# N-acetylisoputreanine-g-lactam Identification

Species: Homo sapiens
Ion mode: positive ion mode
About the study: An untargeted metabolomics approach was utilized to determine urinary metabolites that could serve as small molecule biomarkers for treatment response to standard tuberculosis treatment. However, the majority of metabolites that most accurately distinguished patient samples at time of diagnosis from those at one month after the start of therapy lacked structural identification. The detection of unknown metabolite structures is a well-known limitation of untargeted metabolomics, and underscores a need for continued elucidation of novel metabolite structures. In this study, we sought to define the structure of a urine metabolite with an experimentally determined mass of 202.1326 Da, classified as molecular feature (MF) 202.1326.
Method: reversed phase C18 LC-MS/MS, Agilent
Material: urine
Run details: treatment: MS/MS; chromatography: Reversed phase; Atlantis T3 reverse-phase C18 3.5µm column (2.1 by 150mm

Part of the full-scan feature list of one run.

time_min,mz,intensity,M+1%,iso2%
24.35,127.041,1.6e3,-,-
24.35,159.967,1.4e3,-,-
24.36,183.145,2.0e3,-,-
24.36,255.031,1.9e3,-,-
24.36,116.972,1.4e3,-,-
24.37,123.062,2.2e3,-,-
24.38,219.999,1.6e3,-,-
24.39,158.972,1.6e3,-,-
24.39,433.043,1.5e3,-,-
24.39,61.341,1.4e3,-,-
24.39,150.940,1.4e3,-,-
24.40,195.122,2.3e3,-,-
24.40,202.053,1.7e3,-,-
24.40,217.191,1.6e3,-,-
24.40,162.073,1.5e3,-,-
24.40,239.048,1.3e3,-,-
24.41,130.087,2.3e3,-,-
24.41,90.056,1.8e3,-,-
24.41,388.980,1.7e3,-,-
24.41,80.993,1.6e3,-,-
24.43,152.100,2.9e3,-,-
24.45,163.044,2.9e3,-,-
24.47,152.104,3.0e3,-,-
24.47,133.104,2.4e3,-,-
24.48,153.073,1.7e3,-,-
24.48,98.993,1.4e3,-,-
24.49,87.088,2.0e3,-,-
24.49,219.209,1.4e3,-,-
24.50,145.047,3.0e3,-,-
24.50,215.997,1.5e3,-,-
24.50,101.004,1.4e3,-,-
24.50,217.195,1.4e3,-,-
24.51,113.056,2.1e3,-,-
24.51,195.005,1.8e3,-,-
24.51,299.026,1.7e3,-,-
24.53,239.151,1.3e3,-,-
24.54,168.066,2.1e3,-,-
24.55,123.065,2.3e3,-,-
24.55,153.069,2.0e3,-,-
24.55,379.027,1.7e3,-,-
24.56,91.042,1.7e3,-,-
24.56,222.002,1.6e3,-,-
24.57,118.017,2.8e3,-,-
24.57,160.143,1.8e3,-,-
24.57,146.978,1.5e3,-,-
24.57,119.087,1.3e3,-,-
24.58,80.014,1.9e3,-,-
24.58,218.997,1.5e3,-,-
24.60,144.102,2.6e3,-,-
24.60,195.121,2.2e3,-,-
24.61,102.054,2.1e3,-,-
24.61,129.104,1.9e3,-,-
24.61,202.049,1.8e3,-,-
24.61,129.019,1.4e3,-,-
24.63,153.072,1.9e3,-,-
24.63,127.041,1.4e3,-,-
24.64,61.264,1.7e3,-,-
24.65,194.998,2.2e3,-,-
24.65,159.014,1.5e3,-,-
24.66,89.063,2.1e3,-,-
24.66,299.021,1.8e3,-,-
24.68,433.039,1.3e3,-,-
24.69,100.571,1.6e3,-,-
24.69,127.068,1.5e3,-,-
24.69,137.076,1.3e3,-,-
24.70,221.999,1.4e3,-,-
24.70,116.974,1.4e3,-,-
24.71,189.051,2.5e3,-,-
24.76,145.085,2.1e3,-,-
24.76,202.051,2.0e3,-,-
24.76,101.233,1.3e3,-,-
24.77,130.087,2.2e3,-,-
24.77,176.994,2.1e3,-,-
24.77,98.997,1.9e3,-,-
24.77,173.079,1.5e3,-,-
24.78,146.084,2.2e3,-,-
24.78,169.995,1.4e3,-,-
24.79,100.420,2.4e3,-,-
24.79,129.102,2.0e3,-,-
24.80,133.106,2.1e3,-,-
24.80,228.994,1.6e3,-,-
24.81,144.100,2.7e3,-,-
24.81,146.086,1.9e3,-,-
24.81,146.977,1.5e3,-,-
24.81,132.965,1.3e3,-,-
24.82,194.999,2.0e3,-,-
24.82,222.002,1.4e3,-,-
24.84,113.054,2.1e3,-,-
24.84,153.074,1.6e3,-,-
24.84,127.041,1.5e3,-,-
24.86,299.026,2.0e3,-,-
24.86,150.937,1.5e3,-,-
24.86,116.972,1.4e3,-,-
24.87,87.091,2.0e3,-,-
24.88,144.102,3.0e3,-,-
24.88,152.099,2.8e3,-,-
24.88,222.999,2.0e3,-,-
24.89,140.060,1.4e3,-,-
24.90,201.015,1.6e3,-,-
24.90,173.084,1.3e3,-,-
